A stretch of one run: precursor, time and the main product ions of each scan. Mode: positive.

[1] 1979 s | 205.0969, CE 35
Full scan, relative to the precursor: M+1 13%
188.961 (100)

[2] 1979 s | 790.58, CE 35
632.336 (16), 750.857 (32), 753.842 (44), 766.991 (31), 768.685 (58), 770.055 (22), 772.740 (26), 776.763 (30), 778.178 (39), 779.711 (100)

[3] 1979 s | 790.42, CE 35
694.856 (100), 725.849 (42), 744.437 (43), 755.180 (44), 758.081 (44), 763.501 (62), 766.449 (65), 769.333 (72), 775.740 (38), 778.349 (37)

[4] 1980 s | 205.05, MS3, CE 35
91.193 (3), 188.068 (100)

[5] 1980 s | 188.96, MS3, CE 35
145.025 (10), 146.051 (24), 146.965 (100), 170.989 (3)

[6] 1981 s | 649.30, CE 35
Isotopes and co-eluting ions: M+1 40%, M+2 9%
188.069 (22), 205.028 (100), 515.117 (3), 529.147 (3), 573.239 (3), 584.754 (3), 599.411 (4), 631.045 (6), 632.345 (7), 637.360 (6)

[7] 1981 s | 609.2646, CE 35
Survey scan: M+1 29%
188.125 (36), 205.069 (100), 206.994 (23), 224.846 (24), 386.409 (4), 404.252 (4), 536.960 (5), 542.402 (18), 543.253 (6), 591.137 (16)

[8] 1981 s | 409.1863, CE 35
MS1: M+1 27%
188.070 (22), 205.055 (100), 391.222 (3)

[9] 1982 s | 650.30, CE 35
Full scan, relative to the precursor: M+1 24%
188.172 (51), 189.120 (29), 205.046 (100), 205.950 (92), 519.428 (21), 555.021 (22), 585.136 (34), 591.894 (19), 603.845 (36), 608.934 (32)

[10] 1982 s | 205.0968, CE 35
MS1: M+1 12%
189.013 (100)

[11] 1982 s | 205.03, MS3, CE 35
188.077 (100)

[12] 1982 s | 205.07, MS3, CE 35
188.083 (100)

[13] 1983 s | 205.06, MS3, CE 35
188.021 (100)

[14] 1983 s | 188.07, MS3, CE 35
144.085 (12), 145.937 (100), 169.943 (6)

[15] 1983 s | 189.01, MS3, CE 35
145.069 (12), 146.031 (19), 146.969 (100), 171.041 (4)

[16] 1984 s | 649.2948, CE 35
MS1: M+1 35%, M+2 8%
188.094 (22), 204.987 (100), 640.103 (2)

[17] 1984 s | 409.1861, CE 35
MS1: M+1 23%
188.055 (23), 204.996 (100)

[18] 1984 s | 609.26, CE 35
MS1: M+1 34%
188.033 (36), 205.104 (100), 207.001 (19), 225.084 (21), 387.154 (2), 542.729 (4), 591.040 (19)

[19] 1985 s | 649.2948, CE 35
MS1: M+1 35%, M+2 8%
188.119 (21), 189.140 (15), 205.144 (100), 206.142 (41), 494.548 (8), 571.404 (11), 604.389 (26), 615.536 (10), 629.483 (27), 633.631 (21)

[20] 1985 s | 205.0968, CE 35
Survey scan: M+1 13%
188.180 (5), 189.008 (100)

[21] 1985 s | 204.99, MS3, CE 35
188.067 (100)

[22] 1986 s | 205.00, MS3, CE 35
188.032 (100)

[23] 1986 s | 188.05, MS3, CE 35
144.112 (9), 146.052 (100), 170.071 (5)

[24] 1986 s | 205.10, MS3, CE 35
188.083 (100)

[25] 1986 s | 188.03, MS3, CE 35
144.084 (14), 146.003 (100)

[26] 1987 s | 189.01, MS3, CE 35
145.025 (13), 146.103 (26), 146.953 (100), 171.026 (3)

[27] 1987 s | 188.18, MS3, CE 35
143.971 (18), 145.981 (100), 147.001 (8), 170.042 (11)

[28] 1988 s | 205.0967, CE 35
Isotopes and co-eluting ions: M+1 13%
187.989 (100)

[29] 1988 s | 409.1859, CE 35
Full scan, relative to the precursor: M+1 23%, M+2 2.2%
188.098 (24), 205.056 (100)

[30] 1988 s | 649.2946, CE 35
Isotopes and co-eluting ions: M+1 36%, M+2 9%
188.086 (17), 188.927 (18), 205.070 (100), 206.138 (48), 494.300 (8), 502.123 (5), 606.499 (10), 613.882 (6), 615.075 (10), 638.055 (15)

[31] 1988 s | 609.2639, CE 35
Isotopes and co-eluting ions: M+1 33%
188.050 (32), 204.960 (100), 207.081 (27), 224.857 (24), 386.658 (5), 405.062 (3), 591.125 (13), 592.411 (2)

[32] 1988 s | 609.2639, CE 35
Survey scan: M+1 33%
188.035 (33), 189.114 (5), 205.015 (100), 206.030 (6), 207.117 (28), 224.979 (22), 591.067 (17), 592.271 (5)

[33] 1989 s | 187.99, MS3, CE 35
144.083 (11), 145.946 (100), 170.055 (3)

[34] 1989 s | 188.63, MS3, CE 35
144.024 (10), 145.975 (100), 170.037 (4)

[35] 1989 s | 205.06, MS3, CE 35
188.103 (100)

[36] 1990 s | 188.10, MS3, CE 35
144.077 (8), 145.954 (100)

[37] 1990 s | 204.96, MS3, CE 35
187.997 (100)

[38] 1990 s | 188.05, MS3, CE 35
144.192 (7), 146.057 (100), 170.088 (5)

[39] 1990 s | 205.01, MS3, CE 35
188.034 (100)

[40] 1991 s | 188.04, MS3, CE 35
141.802 (2), 144.072 (16), 146.021 (100)

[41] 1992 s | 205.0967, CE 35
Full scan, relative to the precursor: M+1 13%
188.008 (100)

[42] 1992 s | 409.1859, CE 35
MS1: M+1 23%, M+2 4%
188.084 (15), 189.043 (14), 205.024 (100), 206.104 (74), 281.182 (5), 353.417 (4)

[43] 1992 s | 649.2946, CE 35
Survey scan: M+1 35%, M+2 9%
188.137 (19), 189.113 (28), 204.967 (100), 206.073 (53), 206.996 (20), 447.241 (47), 483.895 (7), 598.238 (17), 633.475 (15), 636.015 (13)

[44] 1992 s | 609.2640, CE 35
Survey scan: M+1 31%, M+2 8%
187.998 (31), 189.046 (6), 204.986 (100), 206.046 (10), 207.085 (24), 207.992 (4), 224.944 (24), 386.940 (5), 591.125 (14), 592.154 (8)

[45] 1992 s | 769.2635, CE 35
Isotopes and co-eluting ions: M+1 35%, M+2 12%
433.010 (63), 564.842 (34), 650.039 (20), 663.318 (19), 680.793 (37), 681.407 (100), 696.461 (32), 697.366 (23), 748.546 (24), 760.742 (27)

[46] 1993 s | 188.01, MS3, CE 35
144.010 (10), 146.038 (100), 170.059 (3)

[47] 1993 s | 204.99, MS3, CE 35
132.241 (5), 188.073 (100)

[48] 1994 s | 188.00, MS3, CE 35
142.180 (2), 144.019 (16), 145.999 (100), 169.959 (4)

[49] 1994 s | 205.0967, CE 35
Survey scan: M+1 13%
188.029 (100)

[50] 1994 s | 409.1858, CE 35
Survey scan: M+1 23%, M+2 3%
146.047 (3), 188.045 (25), 189.092 (20), 205.004 (100), 206.063 (99), 281.076 (2), 329.285 (2), 366.037 (2), 392.349 (5)

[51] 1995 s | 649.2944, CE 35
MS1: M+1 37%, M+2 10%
188.022 (31), 189.020 (14), 205.002 (100), 206.080 (59), 206.934 (12), 447.284 (55), 484.713 (13), 533.442 (9), 595.477 (26), 624.220 (9)

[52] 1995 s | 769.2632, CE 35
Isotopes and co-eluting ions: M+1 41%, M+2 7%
433.118 (100), 564.921 (94), 645.965 (24), 681.067 (19), 683.566 (18), 708.829 (20), 750.509 (23), 752.232 (23), 753.505 (22), 760.564 (24)

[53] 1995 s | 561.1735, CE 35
188.043 (32), 205.100 (100), 356.878 (7), 399.411 (10), 428.042 (7), 463.201 (6), 517.509 (6), 530.887 (6), 542.163 (13), 543.378 (21)

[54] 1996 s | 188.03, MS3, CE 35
144.046 (12), 146.035 (100), 169.978 (3)

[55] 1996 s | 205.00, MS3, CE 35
188.096 (100)

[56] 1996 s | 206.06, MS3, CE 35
188.183 (8), 189.057 (100)

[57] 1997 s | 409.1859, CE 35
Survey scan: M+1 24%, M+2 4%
188.097 (21), 188.987 (24), 205.069 (100), 206.021 (92)

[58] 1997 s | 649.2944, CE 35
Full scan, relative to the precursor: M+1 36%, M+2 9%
188.099 (26), 205.085 (73), 206.136 (33), 207.039 (27), 406.713 (23), 447.196 (100), 602.390 (25), 612.514 (29), 632.994 (31), 639.548 (39)

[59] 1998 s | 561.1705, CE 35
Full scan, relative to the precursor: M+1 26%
188.079 (40), 205.046 (100), 399.388 (6), 428.259 (15), 463.404 (7), 501.396 (9), 503.484 (6), 518.764 (6), 525.331 (7), 543.305 (15)

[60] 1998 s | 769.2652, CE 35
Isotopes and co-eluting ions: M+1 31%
433.006 (89), 449.280 (59), 564.965 (97), 681.505 (96), 683.142 (70), 692.909 (56), 693.996 (69), 719.776 (68), 745.527 (96), 759.670 (100)

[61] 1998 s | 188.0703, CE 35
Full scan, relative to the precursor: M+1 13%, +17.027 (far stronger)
144.046 (10), 145.984 (100), 170.036 (3)

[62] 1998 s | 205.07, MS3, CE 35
188.067 (100)

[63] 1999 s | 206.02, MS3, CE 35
188.178 (10), 188.983 (100)

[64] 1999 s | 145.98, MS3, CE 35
117.917 (100)

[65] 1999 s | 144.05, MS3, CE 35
117.320 (50), 126.915 (100)

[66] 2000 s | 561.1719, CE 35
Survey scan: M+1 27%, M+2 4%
188.011 (38), 204.980 (100), 356.946 (4), 380.726 (4), 431.155 (4), 468.843 (6), 516.699 (8), 542.230 (10), 543.237 (11), 544.339 (6)

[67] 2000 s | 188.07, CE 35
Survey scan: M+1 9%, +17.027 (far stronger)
144.022 (10), 145.968 (100), 170.063 (4)

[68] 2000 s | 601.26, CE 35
188.075 (38), 205.083 (100), 379.082 (20), 396.787 (5), 508.014 (3), 535.179 (5), 573.398 (9), 583.231 (5), 589.313 (11), 592.266 (10)

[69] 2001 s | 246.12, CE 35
184.223 (14), 200.076 (36), 202.147 (17), 204.850 (35), 222.828 (23), 228.180 (30), 229.053 (22), 235.015 (14), 237.277 (100), 238.115 (16)

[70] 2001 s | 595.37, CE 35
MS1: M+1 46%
188.107 (34), 205.032 (100), 390.683 (20), 391.315 (13), 435.089 (9), 492.393 (9), 556.093 (10), 570.005 (6), 573.795 (7), 577.237 (13)

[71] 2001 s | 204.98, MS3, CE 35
157.126 (3), 188.053 (100)

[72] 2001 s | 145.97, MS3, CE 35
117.947 (100)

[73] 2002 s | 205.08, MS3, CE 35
187.968 (100)

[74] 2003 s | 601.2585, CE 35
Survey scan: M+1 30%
188.058 (38), 205.098 (100), 361.087 (4), 379.070 (21), 535.025 (2), 573.775 (6), 576.959 (2), 591.232 (7), 591.959 (3), 592.611 (3)

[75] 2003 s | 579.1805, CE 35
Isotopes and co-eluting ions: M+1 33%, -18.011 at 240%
205.099 (7), 375.050 (100), 417.097 (18), 471.561 (7), 507.225 (6), 530.035 (11), 535.079 (5), 551.817 (10), 560.132 (6), 570.136 (6)

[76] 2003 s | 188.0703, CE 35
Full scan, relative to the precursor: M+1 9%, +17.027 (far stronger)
144.104 (9), 145.932 (100), 170.034 (3)

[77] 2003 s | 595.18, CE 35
188.155 (17), 205.045 (100), 345.301 (7), 385.246 (9), 391.173 (18), 490.676 (8), 492.127 (9), 533.908 (27), 555.560 (7), 576.588 (20)

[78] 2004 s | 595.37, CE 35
188.067 (31), 204.993 (100), 390.984 (14), 527.207 (6), 548.891 (4), 565.005 (6), 569.418 (11), 576.907 (6), 578.175 (7), 585.839 (8)

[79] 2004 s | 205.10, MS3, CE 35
188.070 (100)

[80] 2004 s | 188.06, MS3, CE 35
142.158 (3), 144.126 (11), 145.975 (100), 170.109 (10)

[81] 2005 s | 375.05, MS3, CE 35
127.004 (100), 301.005 (2), 339.241 (3), 358.199 (3)

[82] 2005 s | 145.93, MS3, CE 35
118.015 (100)

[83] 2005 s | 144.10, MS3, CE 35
117.031 (100), 126.984 (6), 128.180 (14)

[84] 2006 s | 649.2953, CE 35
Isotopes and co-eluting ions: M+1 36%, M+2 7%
188.079 (25), 205.046 (100), 467.860 (2), 608.578 (4), 613.163 (3), 619.902 (2), 627.506 (8), 631.226 (3), 637.670 (7)

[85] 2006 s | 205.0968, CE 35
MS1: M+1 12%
188.971 (100)

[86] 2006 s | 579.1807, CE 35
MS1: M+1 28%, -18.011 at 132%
187.913 (5), 255.170 (43), 375.151 (100), 417.238 (76), 473.208 (4), 515.173 (4), 523.741 (6), 555.298 (5), 560.971 (6), 569.269 (9)

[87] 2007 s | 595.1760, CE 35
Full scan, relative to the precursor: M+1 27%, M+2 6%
188.073 (28), 205.067 (100), 373.153 (5), 391.219 (6), 562.813 (9), 567.121 (5), 569.661 (6), 577.210 (9), 578.852 (6), 585.410 (7)

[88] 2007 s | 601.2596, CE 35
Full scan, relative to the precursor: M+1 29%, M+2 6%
187.991 (39), 204.997 (100), 206.109 (16), 378.968 (25), 379.980 (8), 573.700 (10), 580.018 (8), 589.270 (5), 591.050 (5), 593.999 (8)

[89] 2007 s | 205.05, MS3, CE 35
188.003 (100)

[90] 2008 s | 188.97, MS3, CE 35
144.928 (12), 146.055 (23), 146.989 (100), 171.028 (4)

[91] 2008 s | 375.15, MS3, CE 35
127.101 (100), 213.214 (5), 231.140 (10), 246.360 (29), 289.164 (9), 338.983 (18)

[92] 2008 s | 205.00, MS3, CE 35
188.088 (100)

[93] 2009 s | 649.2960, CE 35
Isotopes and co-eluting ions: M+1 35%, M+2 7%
188.071 (22), 205.050 (100), 457.229 (10), 501.346 (6), 593.515 (5), 599.254 (5), 606.742 (7), 619.405 (18), 624.952 (7), 630.828 (23)

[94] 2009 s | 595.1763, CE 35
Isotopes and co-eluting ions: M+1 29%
188.130 (29), 204.967 (100), 245.196 (5), 534.208 (5), 561.619 (5), 569.414 (15), 573.536 (4), 576.300 (9), 585.443 (5), 586.605 (7)

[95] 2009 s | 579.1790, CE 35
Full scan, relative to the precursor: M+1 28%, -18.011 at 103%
255.158 (36), 375.107 (21), 417.163 (100), 561.294 (2), 562.054 (2)

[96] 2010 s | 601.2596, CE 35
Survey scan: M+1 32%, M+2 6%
188.028 (28), 204.982 (100), 206.005 (15), 361.042 (5), 379.026 (24), 573.700 (9), 580.630 (5), 591.366 (7), 592.644 (17), 593.793 (6)

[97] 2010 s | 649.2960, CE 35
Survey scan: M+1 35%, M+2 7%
205.062 (100), 205.998 (24), 274.151 (12), 451.959 (20), 548.890 (12), 613.988 (17), 617.816 (17), 629.921 (13), 638.110 (31), 641.153 (23)

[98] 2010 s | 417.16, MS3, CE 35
255.044 (100)

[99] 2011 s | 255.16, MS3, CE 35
80.511 (7), 136.964 (61), 145.026 (6), 199.000 (100), 227.162 (24), 237.032 (15), 255.161 (5)

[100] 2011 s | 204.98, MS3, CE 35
188.114 (100)

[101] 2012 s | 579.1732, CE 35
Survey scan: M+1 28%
255.166 (41), 375.028 (4), 417.111 (100)

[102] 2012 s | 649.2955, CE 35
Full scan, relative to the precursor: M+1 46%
188.085 (11), 205.012 (100), 473.490 (7), 558.551 (8), 612.351 (9), 613.109 (11), 623.393 (13), 630.802 (19), 632.586 (14), 640.324 (7)

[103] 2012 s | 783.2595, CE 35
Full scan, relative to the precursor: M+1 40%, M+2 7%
417.121 (5), 579.137 (100), 701.183 (4), 727.523 (3), 762.855 (3), 766.513 (3)

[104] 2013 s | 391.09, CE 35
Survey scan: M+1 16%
148.969 (100), 166.879 (40), 181.047 (57), 259.894 (7), 260.927 (18), 279.003 (70), 372.269 (9), 372.917 (25), 381.854 (7), 383.180 (9)

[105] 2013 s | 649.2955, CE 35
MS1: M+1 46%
188.066 (49), 205.107 (100), 206.084 (27), 610.623 (86), 621.485 (26), 627.844 (27), 632.353 (30), 635.167 (30), 638.770 (25), 641.024 (75)

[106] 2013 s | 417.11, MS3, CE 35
255.046 (100)

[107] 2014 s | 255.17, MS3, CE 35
119.062 (2), 136.950 (69), 156.953 (3), 171.188 (3), 180.985 (16), 184.999 (13), 199.157 (92), 226.949 (100), 237.060 (20)

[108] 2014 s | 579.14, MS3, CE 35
184.385 (2), 255.124 (40), 417.095 (100)

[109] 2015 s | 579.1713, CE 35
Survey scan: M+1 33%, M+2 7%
255.092 (42), 417.146 (100)

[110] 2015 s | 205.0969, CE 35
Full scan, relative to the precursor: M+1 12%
188.105 (100)

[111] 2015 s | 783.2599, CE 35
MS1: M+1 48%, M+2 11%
417.230 (7), 579.122 (100), 734.831 (3), 751.527 (5), 771.375 (2)

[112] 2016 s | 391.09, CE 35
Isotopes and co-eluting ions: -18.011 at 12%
148.942 (100), 166.999 (34), 180.999 (62), 204.933 (6), 279.033 (81), 358.370 (5), 359.429 (22), 360.064 (17), 372.103 (7), 372.917 (66)

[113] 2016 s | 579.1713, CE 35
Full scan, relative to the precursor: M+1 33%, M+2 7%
255.066 (39), 256.165 (9), 417.155 (100), 418.243 (34)

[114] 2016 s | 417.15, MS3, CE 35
255.119 (100)

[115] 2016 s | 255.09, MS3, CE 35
136.981 (30), 145.033 (3), 180.844 (7), 183.183 (6), 199.024 (100), 208.888 (7), 210.998 (9), 227.194 (44), 237.293 (16)

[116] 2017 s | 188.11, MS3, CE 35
144.016 (9), 145.979 (100), 170.064 (3)

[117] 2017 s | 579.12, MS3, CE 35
255.139 (68), 417.062 (100)

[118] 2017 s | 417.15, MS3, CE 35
255.190 (100)

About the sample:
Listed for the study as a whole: food metagenome, blank sample
Instrument: LTQ-FT (Thermo Fisher Scientific)
This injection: food: Tofu; organism: food metagenome
Title: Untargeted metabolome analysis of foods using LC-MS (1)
